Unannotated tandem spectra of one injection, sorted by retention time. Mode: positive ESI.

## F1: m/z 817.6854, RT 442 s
MZ | INTENSITY %
:-: | :-:
759.6340 | 100
184.0732 | 30
758.5204 | 13
634.5182 | 2
799.6627 | 1

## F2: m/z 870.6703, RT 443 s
MZ | INTENSITY %
:-: | :-:
812.6136 | 100
184.0729 | 11

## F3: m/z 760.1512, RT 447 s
MZ | INTENSITY %
:-: | :-:
184.0728 | 100
185.0751 | 5
125.0005 | 2
741.6124 | 1
742.6348 | 1

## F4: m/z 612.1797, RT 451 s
MZ | INTENSITY %
:-: | :-:
612.1807 | 100
577.5078 | 79
314.2749 | 34
357.0657 | 22
339.2802 | 22
315.2767 | 21
313.2714 | 21
338.2727 | 20
576.5051 | 16
355.0726 | 16
337.2752 | 14
595.5154 | 9
356.0713 | 9
312.2601 | 8
341.2994 | 7
221.0834 | 7
340.2937 | 6
575.4982 | 6

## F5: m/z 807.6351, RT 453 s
MZ | INTENSITY %
:-: | :-:
807.6266 | 100
748.5598 | 21
624.5670 | 12
184.0734 | 6
185.0760 | 1
504.3398 | 1

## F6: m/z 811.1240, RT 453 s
MZ | INTENSITY %
:-: | :-:
184.0729 | 100
627.5298 | 13
751.5229 | 12
752.5278 | 11
788.6126 | 10
628.5352 | 8
605.5491 | 4
793.6517 | 4
774.5639 | 3
146.9813 | 3
606.5552 | 3
124.9994 | 3
650.5779 | 1
185.0751 | 1
809.0677 | 1

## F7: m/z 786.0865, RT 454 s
MZ | INTENSITY %
:-: | :-:
184.0732 | 100
124.9997 | 2
185.0775 | 2
767.6425 | 2
784.5828 | 1
762.5975 | 1

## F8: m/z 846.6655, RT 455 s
MZ | INTENSITY %
:-: | :-:
788.6138 | 100
846.6559 | 30
184.0731 | 12

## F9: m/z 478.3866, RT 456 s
MZ | INTENSITY %
:-: | :-:
88.1142 | 100
478.3861 | 63
281.0640 | 7
428.3622 | 7
371.0998 | 6
355.0662 | 5
223.0758 | 4
461.3509 | 2
88.0802 | 2
355.0837 | 1

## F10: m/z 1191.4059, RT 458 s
MZ | INTENSITY %
:-: | :-:
1191.4098 | 100
810.6011 | 30
784.5871 | 14
799.6664 | 11
811.5975 | 11
788.6150 | 9
834.6540 | 9
795.6470 | 8
773.6574 | 7
184.0724 | 6
807.6279 | 5
809.6346 | 5
808.6285 | 4
787.6597 | 4
785.5829 | 4
783.6581 | 4
811.6527 | 4
782.5719 | 3

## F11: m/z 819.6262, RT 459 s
MZ | INTENSITY %
:-: | :-:
761.5869 | 100
760.5259 | 73
184.0723 | 34
761.6511 | 25
636.5312 | 22
640.6249 | 20
614.5460 | 11
760.5786 | 11
636.6105 | 10
802.6746 | 10
622.6154 | 10
759.5259 | 7
185.0768 | 7
677.4630 | 4
802.6349 | 3
760.6162 | 3

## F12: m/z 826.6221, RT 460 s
MZ | INTENSITY %
:-: | :-:
184.0729 | 100
767.4954 | 22
808.6642 | 20
185.0765 | 9
628.5966 | 7
646.6141 | 6
768.5842 | 5

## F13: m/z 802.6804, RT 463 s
MZ | INTENSITY %
:-: | :-:
184.0728 | 100
759.5280 | 48
784.6551 | 45
185.0764 | 24
186.0768 | 17
622.6035 | 17
640.6229 | 16
744.5877 | 13
661.5492 | 13
604.5923 | 11
795.6343 | 10
639.5662 | 5
796.6252 | 5
603.5921 | 4
164.0080 | 3
265.2679 | 3
620.6006 | 3
749.4706 | 3

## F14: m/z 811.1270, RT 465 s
MZ | INTENSITY %
:-: | :-:
184.0721 | 100
751.5199 | 27
752.5201 | 25
628.5351 | 16
811.1182 | 11
605.5482 | 9
788.6193 | 9
627.5232 | 8
627.5475 | 7
809.5760 | 6
751.5753 | 6
808.5901 | 5
146.9815 | 5
784.5828 | 4
793.6510 | 4
185.0782 | 4
795.6391 | 4
467.2432 | 4

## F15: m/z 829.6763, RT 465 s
MZ | INTENSITY %
:-: | :-:
829.6755 | 100
184.0732 | 15
769.5203 | 7
667.6398 | 5
822.6533 | 3
821.6455 | 3
770.4846 | 2
649.6285 | 2
309.2807 | 2
771.6147 | 2
771.5723 | 1
646.4883 | 1
810.5745 | 1
811.6846 | 1
814.6414 | 1
769.5627 | 1
392.2968 | 1
811.6342 | 1

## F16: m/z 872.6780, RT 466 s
MZ | INTENSITY %
:-: | :-:
814.6299 | 100
184.0735 | 13

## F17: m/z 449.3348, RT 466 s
MZ | INTENSITY %
:-: | :-:
449.3397 | 100
59.0634 | 69
419.3098 | 45
410.3080 | 9
162.9475 | 3
262.2570 | 2
84.0843 | 2
419.8137 | 2
366.1985 | 2
380.7672 | 1
222.0215 | 1

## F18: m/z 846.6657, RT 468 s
MZ | INTENSITY %
:-: | :-:
788.6118 | 100
184.0727 | 17
684.6440 | 6
787.5571 | 4
666.6356 | 1
759.5792 | 1

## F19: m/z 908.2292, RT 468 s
MZ | INTENSITY %
:-: | :-:
908.2355 | 100
355.0661 | 24
371.0992 | 19
445.1212 | 16
849.6640 | 12
821.6393 | 10
850.6457 | 10
429.0803 | 8
810.6030 | 8
281.0481 | 6
848.6469 | 4
429.0983 | 4
837.6154 | 3
762.5677 | 3
341.0203 | 3
850.6801 | 3
820.6114 | 2
266.9927 | 2

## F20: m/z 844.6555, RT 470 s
MZ | INTENSITY %
:-: | :-:
786.5959 | 100
184.0727 | 13
785.5438 | 10
788.6147 | 3
784.5751 | 1

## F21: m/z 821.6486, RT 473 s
MZ | INTENSITY %
:-: | :-:
821.6425 | 100
763.6005 | 12
762.5775 | 12
638.5781 | 5
184.0723 | 5
185.0760 | 1
762.6368 | 1
818.9859 | 1
734.5790 | 1
630.6148 | 1
638.5505 | 1

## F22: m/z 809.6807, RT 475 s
MZ | INTENSITY %
:-: | :-:
750.5762 | 100
626.5842 | 47

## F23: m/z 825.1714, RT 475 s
MZ | INTENSITY %
:-: | :-:
184.0724 | 100
813.6826 | 93
814.6877 | 74
825.1690 | 42
776.5939 | 23
777.5917 | 20
653.6055 | 10
185.0762 | 7
652.5927 | 6
652.6154 | 6
766.5175 | 4
809.6343 | 4
796.6725 | 4
819.6399 | 3
815.6605 | 3
815.7139 | 2
653.5695 | 2
777.5517 | 2

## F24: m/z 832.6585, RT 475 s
MZ | INTENSITY %
:-: | :-:
832.6584 | 100
774.6345 | 29
184.0727 | 10
773.5068 | 7
649.5208 | 5
612.6147 | 4
803.1282 | 3
691.6103 | 3
472.3521 | 3
387.2821 | 2
630.6113 | 2
792.5641 | 2
630.6318 | 2
517.8597 | 2
446.3358 | 2
617.5994 | 1
361.2762 | 1
797.6479 | 1

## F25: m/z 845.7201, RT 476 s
MZ | INTENSITY %
:-: | :-:
787.6664 | 100
845.7185 | 19
184.0732 | 18
787.5936 | 4

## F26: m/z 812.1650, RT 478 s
MZ | INTENSITY %
:-: | :-:
184.0731 | 100
809.6459 | 82
810.6505 | 78
787.6680 | 61
788.6725 | 60
812.1570 | 44
751.5811 | 17
776.5918 | 17
777.5916 | 16
750.5750 | 14
793.6703 | 13
752.5762 | 11
652.5971 | 9
626.5835 | 9
653.6050 | 8
794.6696 | 7
628.5872 | 7
753.5890 | 6

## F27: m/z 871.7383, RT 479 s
MZ | INTENSITY %
:-: | :-:
813.6821 | 100
184.0732 | 16
871.7332 | 14
811.6549 | 1
812.5598 | 1

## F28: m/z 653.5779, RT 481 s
MZ | INTENSITY %
:-: | :-:
59.0628 | 100
356.2876 | 89
355.2828 | 69
576.5041 | 56
380.2924 | 42
436.3487 | 40
379.2804 | 35
603.5317 | 20
635.6157 | 17
576.5806 | 15
353.2701 | 15
263.2345 | 13
88.1129 | 13
381.2893 | 12
548.4699 | 11
311.2383 | 10
636.5441 | 9
636.5837 | 9

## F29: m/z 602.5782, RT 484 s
MZ | INTENSITY %
:-: | :-:
602.5864 | 100
262.2533 | 40
264.2700 | 10
584.5795 | 7
567.5177 | 6
572.5724 | 4
250.2506 | 4
416.2532 | 3
236.2355 | 3
280.2650 | 3
328.2900 | 2
282.2785 | 2
252.2703 | 2
95.0864 | 1
567.5413 | 1
88.1069 | 1
584.5538 | 1
280.2476 | 1

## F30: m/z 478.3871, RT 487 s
MZ | INTENSITY %
:-: | :-:
88.1136 | 100
478.3871 | 62
371.1057 | 4
426.3226 | 3

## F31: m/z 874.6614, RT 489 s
MZ | INTENSITY %
:-: | :-:
874.6662 | 100
816.6714 | 24
184.0731 | 13
787.6675 | 2
787.6053 | 2
815.5775 | 1
815.6857 | 1

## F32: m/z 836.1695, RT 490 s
MZ | INTENSITY %
:-: | :-:
776.5897 | 100
777.5926 | 68
652.5972 | 66
653.5996 | 33
184.0735 | 6
651.5347 | 5
778.6125 | 3

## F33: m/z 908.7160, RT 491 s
MZ | INTENSITY %
:-: | :-:
850.6638 | 100
908.7074 | 34
823.6708 | 9
184.0726 | 6
810.6450 | 2
846.6367 | 2
640.6161 | 1
813.3806 | 1

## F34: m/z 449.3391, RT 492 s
MZ | INTENSITY %
:-: | :-:
449.3358 | 100
59.0634 | 84
428.8125 | 9
419.3084 | 5
420.3221 | 4
366.2190 | 3

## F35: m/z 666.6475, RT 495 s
MZ | INTENSITY %
:-: | :-:
666.6408 | 100
631.5505 | 17
648.6241 | 13
649.5640 | 8
59.0640 | 5
342.3091 | 4
364.2925 | 4
369.3364 | 3
341.3041 | 3
365.2983 | 3
630.6118 | 3
343.3076 | 2
337.2711 | 2
290.2542 | 1
590.5866 | 1
363.2915 | 1
300.2918 | 1
575.5049 | 1

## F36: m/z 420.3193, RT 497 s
MZ | INTENSITY %
:-: | :-:
420.3185 | 100
385.3452 | 29
411.3132 | 24
313.0045 | 23
325.0323 | 15
162.9463 | 7
184.0757 | 7
149.0211 | 6
403.2289 | 5
392.3155 | 5
281.0087 | 4
264.2675 | 4
250.2504 | 4
150.0271 | 4
403.1679 | 4
171.1422 | 3
222.0079 | 3
367.3395 | 2

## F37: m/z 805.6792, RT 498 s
MZ | INTENSITY %
:-: | :-:
805.6846 | 100
184.0735 | 12
801.6821 | 5
185.0753 | 4
787.6669 | 4
186.0768 | 3
622.4894 | 2
787.6240 | 2
786.6179 | 2
746.4869 | 2
750.5826 | 1
640.5991 | 1
788.5044 | 1
626.5679 | 1
414.2696 | 1
187.0850 | 1
508.3998 | 1
803.1170 | 1

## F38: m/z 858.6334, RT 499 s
MZ | INTENSITY %
:-: | :-:
858.6292 | 100
800.6429 | 27
385.2719 | 14
717.6091 | 12
799.5436 | 10
474.3690 | 9
823.6719 | 9
184.0727 | 5
764.5959 | 4
764.5716 | 4
798.5328 | 4
793.5523 | 3
675.5245 | 3
640.6066 | 2
795.6649 | 2
775.5421 | 2
798.5176 | 2
824.6782 | 2

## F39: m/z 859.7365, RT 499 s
MZ | INTENSITY %
:-: | :-:
801.6786 | 100
859.7263 | 26
184.0723 | 17
786.5961 | 4
385.2719 | 2
823.6762 | 2
758.5761 | 1
760.5850 | 1
676.5463 | 1
772.5854 | 1
718.6220 | 1

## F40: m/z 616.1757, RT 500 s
MZ | INTENSITY %
:-: | :-:
616.1765 | 100
581.5399 | 26
342.3081 | 10
557.1624 | 10
580.5359 | 9
314.2762 | 7
343.3119 | 6
315.2784 | 5
313.2745 | 5
341.3054 | 5
262.2551 | 3
599.5516 | 2
498.1489 | 1
598.5879 | 1
280.2617 | 1
579.5341 | 1

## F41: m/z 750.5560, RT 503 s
MZ | INTENSITY %
:-: | :-:
750.5592 | 100
88.1142 | 16
491.4099 | 4
630.6143 | 4
648.6295 | 3
184.0769 | 3
519.4390 | 3
343.1586 | 2
390.2756 | 2
369.3533 | 2
185.0783 | 2
102.1316 | 1
109.1018 | 1

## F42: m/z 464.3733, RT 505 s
MZ | INTENSITY %
:-: | :-:
464.3784 | 100
74.0971 | 88
434.3328 | 47
431.0942 | 27
413.8078 | 20
343.0144 | 15
417.3138 | 13
447.3638 | 10
447.1316 | 10
149.0233 | 8
404.8048 | 7
207.0343 | 6
253.0923 | 6
113.0586 | 5
429.1021 | 5
341.0208 | 5
102.1281 | 4
171.1384 | 3

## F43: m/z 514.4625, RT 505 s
MZ | INTENSITY %
:-: | :-:
165.0889 | 100
514.4581 | 86
329.2046 | 43
429.3711 | 42
327.2013 | 37
133.0857 | 20
328.2039 | 18
100.1106 | 17
514.4674 | 15
413.2755 | 14
329.2175 | 12
88.1145 | 12
327.1921 | 12
328.2159 | 9
123.1193 | 8
427.3131 | 7
415.2045 | 7
86.0998 | 6

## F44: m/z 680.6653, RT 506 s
MZ | INTENSITY %
:-: | :-:
680.6643 | 100
59.0633 | 16
383.3149 | 14
463.3770 | 12
663.4529 | 10
519.4400 | 7
381.3005 | 7
491.4062 | 6
604.6060 | 5
607.3953 | 3
603.5349 | 3
551.3217 | 2
662.6437 | 2
495.2646 | 2
411.3466 | 1
622.6215 | 1
264.2683 | 1
435.3545 | 1

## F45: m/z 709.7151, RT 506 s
MZ | INTENSITY %
:-: | :-:
709.7159 | 100
88.1128 | 26
604.5961 | 25
622.6125 | 9
264.2704 | 6
586.5909 | 2
632.6138 | 2
574.5708 | 1
59.0635 | 1
707.4187 | 1
692.5604 | 1
282.2829 | 1
604.6432 | 1
265.2648 | 1
630.6125 | 1

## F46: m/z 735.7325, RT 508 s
MZ | INTENSITY %
:-: | :-:
735.7324 | 100
88.1136 | 22
630.6144 | 19
648.6348 | 10
184.0732 | 10
264.2681 | 6
339.2832 | 4
718.5399 | 3
636.6413 | 3
617.2021 | 3
612.6016 | 2
618.6179 | 1
604.6026 | 1
185.0790 | 1
282.2881 | 1
397.9902 | 1
676.2328 | 1
282.2715 | 1

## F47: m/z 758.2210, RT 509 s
MZ | INTENSITY %
:-: | :-:
758.2172 | 100
281.0509 | 17
503.1048 | 13
429.0876 | 10
341.0167 | 8
355.0684 | 6
415.0348 | 6
184.0731 | 3
221.0834 | 3
147.0652 | 2
207.0315 | 2
326.9647 | 1
266.9987 | 1
295.1012 | 1
400.9806 | 1
741.1926 | 1

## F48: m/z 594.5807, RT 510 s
MZ | INTENSITY %
:-: | :-:
594.5820 | 100
310.3099 | 84
328.3252 | 34
577.5797 | 16
577.6030 | 9
577.5306 | 8
264.2721 | 7
310.3324 | 4
300.2862 | 4
282.2631 | 4
59.0652 | 3
338.3469 | 3
536.5077 | 2
282.2892 | 1

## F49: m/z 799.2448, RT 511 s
MZ | INTENSITY %
:-: | :-:
184.0735 | 100
799.2474 | 94
760.5861 | 43
781.5522 | 21
778.6075 | 19
782.5873 | 16
782.5435 | 14
59.0641 | 10
788.6272 | 9
760.6627 | 9
391.2849 | 8
781.6568 | 7
760.6199 | 5
543.4953 | 4
392.2870 | 2
185.0729 | 2

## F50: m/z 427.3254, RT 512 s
MZ | INTENSITY %
:-: | :-:
427.3270 | 100
418.3203 | 30
162.9481 | 13
264.2660 | 10
185.1138 | 3
184.0717 | 3
364.2958 | 2
222.0175 | 2
81.0717 | 2
121.0965 | 2
74.0979 | 1
118.9256 | 1
88.1113 | 1

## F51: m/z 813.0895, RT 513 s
MZ | INTENSITY %
:-: | :-:
184.0726 | 100
787.6497 | 9
813.0942 | 7
788.6213 | 7
810.6097 | 7
787.5876 | 7
809.6604 | 5
809.6311 | 4
808.5850 | 4
125.0014 | 4
795.6433 | 4
788.7048 | 4
751.5809 | 4
794.6633 | 3
786.5784 | 3
185.0733 | 3
632.6613 | 3
614.6224 | 3

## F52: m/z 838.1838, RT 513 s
MZ | INTENSITY %
:-: | :-:
778.6048 | 100
779.6089 | 97
654.6122 | 64
655.6176 | 44
838.1797 | 22

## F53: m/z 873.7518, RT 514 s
MZ | INTENSITY %
:-: | :-:
815.6972 | 100
873.7415 | 24
184.0727 | 15
786.5981 | 4

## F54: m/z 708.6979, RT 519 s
MZ | INTENSITY %
:-: | :-:
708.6962 | 100
59.0638 | 12
368.3377 | 4
645.6292 | 4
467.3982 | 3
663.6526 | 3
650.6319 | 3
691.6003 | 3
369.3446 | 2
521.4589 | 2
386.3509 | 2
387.3441 | 2
367.3318 | 2
520.4391 | 2
463.3781 | 2
593.5743 | 2
491.3977 | 2
607.3929 | 2

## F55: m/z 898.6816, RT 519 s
MZ | INTENSITY %
:-: | :-:
838.6829 | 100
839.5886 | 55
779.6084 | 13
715.6000 | 11
846.6650 | 6
811.5932 | 6
837.6922 | 5
840.6846 | 4
655.6190 | 3
693.6186 | 3
838.5593 | 3
837.6767 | 2
838.6160 | 2
184.0714 | 2
839.6654 | 2

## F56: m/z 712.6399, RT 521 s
MZ | INTENSITY %
:-: | :-:
712.6412 | 100
74.0987 | 21
677.6000 | 5
59.0627 | 3
88.1120 | 3
625.6529 | 3
619.6236 | 3
369.3575 | 1
625.6381 | 1
597.4838 | 1

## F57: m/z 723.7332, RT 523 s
MZ | INTENSITY %
:-: | :-:
723.7322 | 100
370.3552 | 59
369.3516 | 55
59.0635 | 43
88.1138 | 25
618.6146 | 24
688.5748 | 11
636.6294 | 11
624.6221 | 7
355.1851 | 5
706.5895 | 5
608.5721 | 5
650.6505 | 5
670.5576 | 4
636.5325 | 3
371.3575 | 3
706.4957 | 3
319.2260 | 3

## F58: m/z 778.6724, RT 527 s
MZ | INTENSITY %
:-: | :-:
778.6818 | 100
88.1127 | 21
743.6213 | 13
473.3258 | 4
761.6270 | 2
519.4401 | 2
221.0469 | 2
725.6155 | 2
489.3260 | 1
100.1134 | 1
88.0779 | 1
731.5883 | 1
184.0726 | 1
237.0439 | 1
579.5284 | 1
776.2233 | 1
461.2899 | 1
637.5601 | 1

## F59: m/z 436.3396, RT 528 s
MZ | INTENSITY %
:-: | :-:
436.3372 | 100
149.0234 | 58
391.2885 | 40
88.1155 | 16
378.2157 | 14
419.2348 | 11
57.0749 | 10
293.1823 | 9
419.3093 | 7
391.2693 | 7
231.1185 | 5
71.0824 | 3
167.0342 | 2

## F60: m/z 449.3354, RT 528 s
MZ | INTENSITY %
:-: | :-:
449.3362 | 100
59.0631 | 72
428.8365 | 6
350.3407 | 4
419.3411 | 3
419.8065 | 1
88.1123 | 1

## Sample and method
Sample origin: Homo sapiens
Study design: Postmortem serum from infants who died of Sudden Infant Death Syndrome was compared with control infants by lipidomics. Pooled plasma, experiment pool and lipid standard runs serve as quality and reference samples.
Method: positive mode
Material: postmortem serum
Clinical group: Sudden Infant Death Syndrome
Title: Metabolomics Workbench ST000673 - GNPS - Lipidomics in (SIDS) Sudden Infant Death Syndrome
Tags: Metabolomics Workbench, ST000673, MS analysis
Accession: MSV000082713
